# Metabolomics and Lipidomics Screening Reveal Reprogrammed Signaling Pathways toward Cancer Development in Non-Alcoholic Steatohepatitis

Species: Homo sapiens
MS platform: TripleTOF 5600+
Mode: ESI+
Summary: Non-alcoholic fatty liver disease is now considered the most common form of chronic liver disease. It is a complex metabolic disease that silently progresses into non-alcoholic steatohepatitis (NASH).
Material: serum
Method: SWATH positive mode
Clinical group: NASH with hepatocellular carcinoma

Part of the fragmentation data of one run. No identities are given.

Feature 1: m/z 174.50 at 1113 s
172.104(136); 171.076(121); 164.136(103); 163.037(141); 162.114(236); 161.094(147); 159.156(184); 159.081(227); 158.154(1000); 157.086(313); 156.085(189); 155.095(129); 153.132(114); 152.144(115); 151.119(129); 149.117(233); 149.023(462); 142.063(166); 135.118(115); 135.046(454); 133.066(134); 130.068(153); 129.067(105); 115.057(225); 108.054(127); 107.049(325); 105.071(191); 105.033(143); 102.093(129); 91.054(156); 89.058(131); 79.052(186); 77.038(219); 73.066(119); 65.038(155); 57.070(106)

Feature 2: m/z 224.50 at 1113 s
222.111(150); 221.188(146); 220.178(342); 219.172(157); 217.107(238); 214.091(162); 209.179(111); 207.166(210); 206.160(167); 205.156(1000); 187.147(116); 177.130(161); 177.052(138); 173.076(125); 165.055(146); 159.113(123); 159.065(190); 158.026(153); 155.069(118); 150.022(110); 149.021(701); 147.114(110); 145.101(185); 141.000(126); 135.114(138); 133.101(174); 129.069(114); 121.100(105); 121.028(111); 119.085(152); 95.084(129); 93.068(181); 91.053(166); 81.069(175); 77.038(158); 57.070(110)

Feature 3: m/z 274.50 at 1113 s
271.322(29); 270.316(94); 270.282(24); 263.240(16); 261.225(17); 257.305(21); 256.298(81); 254.242(18); 253.219(23); 247.224(17); 229.219(19); 221.115(27); 205.086(60); 201.047(35); 189.068(23); 169.107(17); 161.097(17); 150.027(123); 149.024(1000); 147.120(19); 135.118(25); 133.096(44); 125.061(16); 123.083(15); 121.102(21); 121.029(43); 119.086(19); 109.103(20); 107.086(18); 95.087(40); 93.071(17); 81.071(28); 71.085(18); 69.071(20); 67.054(26); 57.070(59)

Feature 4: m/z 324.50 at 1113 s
321.244(228); 321.132(148); 320.298(139); 317.210(235); 317.116(147); 314.345(179); 313.243(257); 312.330(219); 309.254(173); 305.308(326); 304.303(1000); 303.239(358); 299.263(187); 297.244(179); 293.228(147); 291.255(354); 280.237(164); 279.237(321); 277.219(168); 263.241(185); 212.237(193); 187.133(173); 164.079(160); 163.077(946); 151.103(198); 147.080(728); 145.104(161); 131.086(157); 121.100(143); 114.895(195); 112.896(315); 109.100(139); 105.033(170); 98.984(149); 91.055(209); 89.061(159)

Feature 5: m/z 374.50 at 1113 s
371.114(77); 368.281(77); 367.223(133); 365.140(261); 364.251(75); 363.259(113); 361.236(82); 355.280(124); 355.074(184); 354.341(149); 353.326(85); 353.243(132); 352.328(89); 347.266(78); 343.151(88); 342.279(158); 341.270(730); 337.308(93); 336.298(84); 335.286(327); 267.003(89); 239.236(188); 239.153(99); 228.198(82); 195.122(82); 164.077(129); 163.076(992); 149.024(265); 147.078(101); 133.087(104); 130.049(123); 129.061(101); 105.034(199); 95.085(77); 85.028(1000); 60.080(86)

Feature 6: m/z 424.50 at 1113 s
422.317(13); 419.318(16); 417.264(34); 416.314(13); 415.312(16); 415.210(14); 413.240(17); 411.305(40); 410.299(105); 409.296(33); 409.186(21); 408.284(86); 407.279(44); 406.265(15); 403.322(21); 402.346(95); 401.346(541); 400.341(1000); 400.243(16); 399.085(15); 393.302(21); 391.306(16); 385.307(16); 343.280(15); 342.270(23); 341.271(96); 279.230(33); 239.238(21); 221.154(14); 185.118(21); 144.101(27); 112.896(17); 86.031(19); 85.027(230); 60.080(20); 59.059(19)

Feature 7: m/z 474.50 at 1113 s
471.336(688); 467.280(354); 466.331(305); 465.340(455); 464.311(1000); 463.344(486); 461.306(691); 459.280(383); 457.292(281); 455.338(232); 452.365(227); 451.363(708); 451.308(297); 450.356(950); 449.358(257); 447.347(294); 445.330(300); 445.123(829); 437.321(322); 433.328(253); 431.348(360); 430.092(226); 429.340(267); 429.087(612); 417.303(365); 401.298(238); 369.126(238); 359.211(277); 343.014(253); 342.015(404); 341.016(872); 279.231(373); 275.202(234); 184.072(840); 147.066(425); 133.088(234)

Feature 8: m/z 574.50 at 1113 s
572.360(168); 571.341(277); 570.358(129); 567.282(102); 565.342(124); 564.448(94); 563.344(157); 563.217(87); 562.321(118); 561.490(85); 561.319(246); 560.476(100); 560.389(104); 560.320(277); 559.468(158); 559.386(549); 557.459(89); 556.441(133); 555.317(218); 554.317(479); 553.314(1000); 552.306(80); 551.636(95); 551.507(74); 551.393(121); 551.300(80); 550.629(214); 550.380(119); 527.260(77); 512.414(208); 489.330(80); 447.263(114); 277.220(145); 227.201(83); 133.086(169)

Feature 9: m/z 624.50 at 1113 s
622.446(192); 621.442(433); 620.439(1000); 619.490(73); 619.384(50); 617.447(64); 617.336(44); 617.185(70); 616.439(47); 616.180(179); 615.437(129); 614.182(49); 613.194(68); 612.339(44); 612.181(137); 611.305(46); 611.189(170); 610.452(40); 610.187(269); 607.240(41); 606.401(50); 604.418(80); 603.417(206); 601.462(58); 600.476(58); 583.426(46); 556.440(141); 546.333(114); 533.350(39); 356.069(72); 355.070(182); 341.307(45); 281.055(64); 277.220(42); 221.085(67); 133.087(40)

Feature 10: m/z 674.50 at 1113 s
671.332(58); 669.425(53); 667.462(46); 666.464(150); 665.463(406); 665.379(86); 664.459(1000); 663.424(62); 661.393(48); 660.404(69); 659.389(44); 659.284(63); 658.388(53); 657.430(51); 657.362(48); 655.316(87); 653.441(63); 651.396(46); 651.247(52); 648.440(61); 647.429(125); 621.405(45); 617.172(67); 616.179(77); 601.472(65); 600.470(216); 577.367(70); 548.323(69); 546.331(69); 535.316(48); 429.087(123); 341.014(49); 277.215(58); 184.074(92); 177.112(44); 133.085(89)

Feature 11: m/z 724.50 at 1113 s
720.439(78); 719.596(103); 716.433(90); 716.307(77); 715.334(130); 714.365(74); 710.495(162); 709.488(648); 708.491(976); 708.404(75); 707.421(81); 705.595(161); 705.454(90); 705.306(74); 704.574(500); 703.570(1000); 703.355(93); 702.357(89); 701.588(77); 701.553(116); 701.387(90); 691.465(124); 665.418(113); 645.497(222); 644.497(385); 628.482(84); 627.461(85); 622.386(96); 621.395(196); 548.314(74); 184.073(656)

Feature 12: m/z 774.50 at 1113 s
770.473(160); 769.453(117); 768.492(146); 768.308(146); 767.558(145); 765.394(160); 764.457(218); 763.436(131); 761.241(174); 760.461(181); 760.209(444); 759.489(138); 759.339(145); 759.243(161); 758.227(488); 757.565(204); 757.489(188); 756.560(327); 756.497(152); 755.405(210); 754.533(188); 753.529(653); 752.507(1000); 751.430(216); 689.534(279); 688.523(852); 548.319(210); 547.340(229); 546.332(210); 281.056(177); 184.075(369); 133.087(145)

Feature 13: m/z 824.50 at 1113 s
820.479(339); 819.522(359); 819.473(439); 818.631(437); 818.500(1000); 817.474(1000); 816.572(779); 814.459(317); 813.527(317); 812.739(356); 812.508(738); 811.528(636); 810.542(856); 809.966(316); 808.494(297); 807.609(395); 806.570(379); 806.433(379); 805.555(356); 804.578(675); 803.557(315); 801.450(296); 754.491(286); 753.462(632); 733.559(663); 732.562(985); 682.603(494); 577.535(404); 549.312(293); 548.315(525); 547.348(425); 546.336(622)

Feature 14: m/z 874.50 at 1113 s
872.503(290); 872.356(268); 871.486(365); 871.401(617); 870.490(230); 869.532(307); 868.683(405); 868.591(250); 868.513(345); 867.599(229); 866.525(249); 864.552(325); 863.596(345); 862.615(1000); 862.498(808); 861.513(804); 861.425(345); 860.519(249); 858.625(228); 856.561(267); 855.578(572); 854.528(417); 853.488(417); 852.594(303); 851.466(589); 776.556(365); 660.448(234); 620.444(292); 614.481(257); 603.533(271); 600.475(318); 577.514(282); 575.491(299); 548.317(383); 546.327(781); 336.692(311)

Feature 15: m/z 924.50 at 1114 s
921.999(777); 921.591(417); 920.646(570); 918.569(412); 913.440(568); 912.463(389); 910.525(410); 909.518(409); 908.230(512); 907.253(438); 906.548(540); 905.511(436); 905.202(386); 904.019(539); 903.784(386); 903.608(510); 902.620(463); 888.213(407); 874.228(452); 868.255(628); 812.280(487); 810.296(559); 802.326(433); 796.329(431); 795.387(383); 782.275(380); 756.349(424); 714.339(594); 694.367(450); 692.361(448); 676.408(667); 592.504(375); 586.325(411); 548.310(481); 547.331(601); 546.325(1000)

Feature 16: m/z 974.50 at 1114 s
972.587(383); 972.460(447); 972.123(492); 966.243(401); 964.586(425); 963.632(673); 962.628(762); 962.476(291); 962.156(493); 961.544(311); 958.503(400); 958.191(360); 957.515(399); 957.213(336); 956.168(582); 954.602(310); 954.431(310); 954.162(488); 951.625(288); 918.242(304); 904.166(326); 676.388(336); 586.309(507); 548.310(1000); 547.340(372); 546.335(744); 544.324(355); 532.326(515); 510.358(375)

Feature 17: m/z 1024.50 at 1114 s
1021.922(193); 1018.674(193); 1017.733(214); 1017.624(309); 1016.669(232); 1015.947(347); 1014.418(501); 1013.722(385); 1011.646(193); 1011.496(175); 1009.688(192); 1007.666(618); 1007.553(346); 1006.690(290); 1006.585(269); 1006.048(269); 1003.486(345); 1002.168(230); 1001.443(618); 1000.546(191); 1000.464(387); 974.152(286); 964.134(341); 958.165(187); 586.318(280); 549.330(170); 548.317(643); 547.339(385); 546.335(1000); 544.466(254); 532.344(281)

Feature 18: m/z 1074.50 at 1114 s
1072.681(496); 1072.593(465); 1071.694(290); 1071.583(463); 1069.668(694); 1069.335(231); 1067.644(318); 1067.565(405); 1066.619(462); 1065.674(231); 1064.743(231); 1063.859(231); 1062.732(231); 1062.542(231); 1060.462(230); 1057.769(288); 1057.617(288); 1057.559(348); 1056.602(230); 1055.301(347); 1054.327(287); 1052.686(287); 1052.603(287); 1051.658(662); 1051.580(344); 1050.673(517); 1046.034(400); 942.215(380); 810.293(252); 586.313(236); 570.347(447); 548.318(731); 547.340(978); 546.325(1000); 544.334(250); 530.361(285)

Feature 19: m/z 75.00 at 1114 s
73.064(37); 72.081(56); 72.039(37); 71.073(27); 70.065(14); 70.045(27); 69.045(230); 68.047(27); 67.059(26); 65.040(48); 61.043(42); 61.027(85); 60.078(88); 60.054(155); 59.050(1000); 58.064(17); 57.034(29); 55.054(16); 53.039(68); 53.003(172); 51.023(31); 50.014(39)

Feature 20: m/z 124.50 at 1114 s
122.096(72); 121.096(63); 121.032(94); 120.081(41); 119.086(114); 118.085(1000); 117.076(33); 115.092(32); 115.055(46); 114.090(30); 111.084(42); 109.011(32); 108.081(47); 107.081(34); 106.065(57); 104.054(59); 103.054(41); 100.073(30); 93.054(83); 92.047(51); 91.051(117); 81.064(47); 81.045(27); 79.056(40); 77.039(42); 74.068(62); 73.065(204); 72.080(134); 70.065(57); 69.068(29); 65.038(173); 59.073(142); 59.050(246); 58.065(493); 55.054(45); 51.023(34)

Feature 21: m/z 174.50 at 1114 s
171.145(112); 171.092(89); 163.120(125); 163.073(106); 163.038(220); 162.119(117); 159.153(90); 159.069(136); 158.152(1000); 158.097(215); 153.061(117); 152.144(88); 150.025(139); 149.111(94); 149.023(430); 147.058(87); 143.085(81); 141.073(77); 136.037(89); 135.109(176); 135.044(345); 133.062(164); 131.081(122); 121.084(134); 121.025(101); 117.064(122); 112.895(76); 107.047(162); 105.069(128); 105.030(97); 93.064(132); 79.053(127); 77.037(202); 73.065(132); 59.049(69); 57.070(92)

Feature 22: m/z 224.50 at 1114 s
222.111(225); 220.183(382); 219.171(175); 218.113(127); 217.109(349); 214.251(125); 211.110(129); 209.106(153); 207.164(282); 206.162(288); 205.159(787); 177.126(152); 177.057(217); 175.147(162); 167.081(242); 165.053(188); 159.065(349); 155.084(172); 151.106(125); 149.130(129); 149.023(1000); 145.102(217); 141.003(155); 135.115(133); 133.100(137); 129.070(162); 121.100(140); 119.087(160); 107.081(152); 93.071(233); 91.053(168); 81.072(125); 79.054(185); 77.038(148); 73.065(227); 55.054(143)

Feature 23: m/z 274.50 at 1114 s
271.326(21); 271.288(29); 271.219(34); 270.315(169); 262.225(24); 259.206(18); 257.304(19); 257.190(19); 256.302(141); 256.265(23); 253.221(26); 253.180(21); 221.119(23); 219.178(19); 205.088(84); 203.179(21); 201.048(39); 197.120(19); 175.112(21); 169.103(19); 151.110(21); 151.029(19); 150.028(170); 149.025(1000); 133.100(24); 131.085(18); 121.104(17); 121.031(33); 112.895(23); 109.101(22); 107.082(18); 95.086(37); 93.070(25); 81.070(23); 67.054(20); 57.071(34)

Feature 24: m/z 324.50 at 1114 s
321.316(144); 321.239(203); 320.253(137); 317.209(196); 314.343(248); 312.329(176); 312.257(200); 310.209(117); 305.297(262); 304.299(1000); 303.231(471); 297.243(213); 295.223(200); 291.253(222); 283.177(140); 281.245(156); 279.228(240); 240.239(222); 219.143(138); 212.232(141); 199.166(121); 185.137(140); 174.993(137); 165.131(137); 163.075(833); 151.100(217); 147.079(483); 145.100(126); 133.093(196); 131.082(191); 121.101(143); 119.083(167); 112.895(213); 105.032(205); 91.054(130); 81.069(114)

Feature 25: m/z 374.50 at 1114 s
372.338(70); 371.310(64); 366.142(94); 365.272(86); 365.134(232); 355.226(67); 355.070(78); 354.337(113); 352.313(92); 351.193(67); 349.292(59); 343.156(56); 342.266(94); 341.268(506); 338.319(54); 337.306(90); 336.285(53); 335.285(287); 329.245(54); 321.248(58); 303.235(58); 267.000(78); 239.235(104); 195.120(74); 164.078(169); 163.075(1000); 149.022(201); 148.081(70); 147.077(96); 144.101(89); 133.089(71); 130.049(55); 129.057(96); 105.033(153); 85.028(698); 60.080(54)

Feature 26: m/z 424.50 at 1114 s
421.317(15); 421.236(16); 419.205(19); 417.262(22); 415.304(24); 413.342(17); 413.249(33); 412.299(28); 411.296(46); 410.301(83); 409.291(45); 408.288(84); 407.281(40); 404.344(13); 403.347(15); 403.299(29); 402.347(115); 401.345(636); 401.208(13); 400.341(1000); 393.298(14); 392.284(14); 391.289(14); 386.297(14); 373.282(15); 363.275(13); 357.269(15); 342.271(34); 341.267(103); 279.231(25); 239.238(13); 133.091(21); 112.896(13); 86.030(18); 85.027(225); 60.080(24)

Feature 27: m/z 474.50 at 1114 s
472.343(316); 471.335(678); 467.341(188); 467.277(260); 466.348(190); 465.336(402); 465.270(329); 464.313(633); 463.344(343); 462.322(268); 461.298(625); 459.299(273); 457.293(223); 451.353(485); 451.305(476); 450.361(1000); 447.116(230); 446.323(249); 446.121(290); 445.332(194); 445.123(586); 435.315(197); 431.351(285); 429.093(330); 427.316(186); 419.314(187); 417.302(199); 399.309(180); 359.212(242); 341.018(713); 279.234(265); 221.087(216); 184.075(552); 147.071(311); 133.087(190); 104.107(227)

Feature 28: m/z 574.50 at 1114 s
572.358(200); 571.343(383); 570.349(187); 569.425(96); 569.319(102); 567.258(86); 565.418(107); 565.345(152); 564.437(189); 563.355(103); 563.205(78); 562.317(101); 561.475(120); 561.317(360); 560.467(86); 560.390(148); 560.314(264); 559.469(151); 559.385(418); 556.387(203); 555.319(297); 554.316(356); 553.316(1000); 552.419(81); 551.397(89); 551.332(92); 550.628(212); 550.361(125); 527.259(92); 512.414(137); 447.256(83); 279.235(80); 277.219(136); 177.114(93); 133.085(126)

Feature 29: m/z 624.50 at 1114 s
622.438(230); 621.435(482); 620.435(1000); 619.479(53); 619.379(54); 618.456(53); 617.452(69); 617.182(75); 616.437(56); 616.175(152); 615.440(102); 614.438(51); 614.178(57); 613.180(68); 612.172(178); 611.303(43); 611.182(246); 610.182(370); 609.265(45); 607.357(48); 605.419(44); 604.404(63); 603.401(195); 601.458(56); 600.464(69); 600.357(47); 557.172(67); 556.438(107); 548.319(50); 546.327(88); 491.288(45); 356.071(76); 355.071(205); 277.216(49); 221.086(58); 133.085(60)

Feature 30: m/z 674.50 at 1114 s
672.468(80); 670.346(56); 669.380(60); 668.414(62); 666.448(194); 665.457(635); 665.226(71); 664.460(1000); 663.398(60); 659.379(87); 658.380(89); 657.362(81); 657.229(53); 656.460(55); 655.317(171); 654.421(59); 653.402(68); 651.399(78); 651.252(66); 647.437(148); 621.406(62); 617.176(62); 616.175(103); 603.421(57); 601.479(76); 600.473(186); 578.373(58); 577.366(98); 548.309(62); 546.330(101); 495.367(56); 430.085(59); 429.088(110); 341.014(58); 184.072(105); 133.086(63)
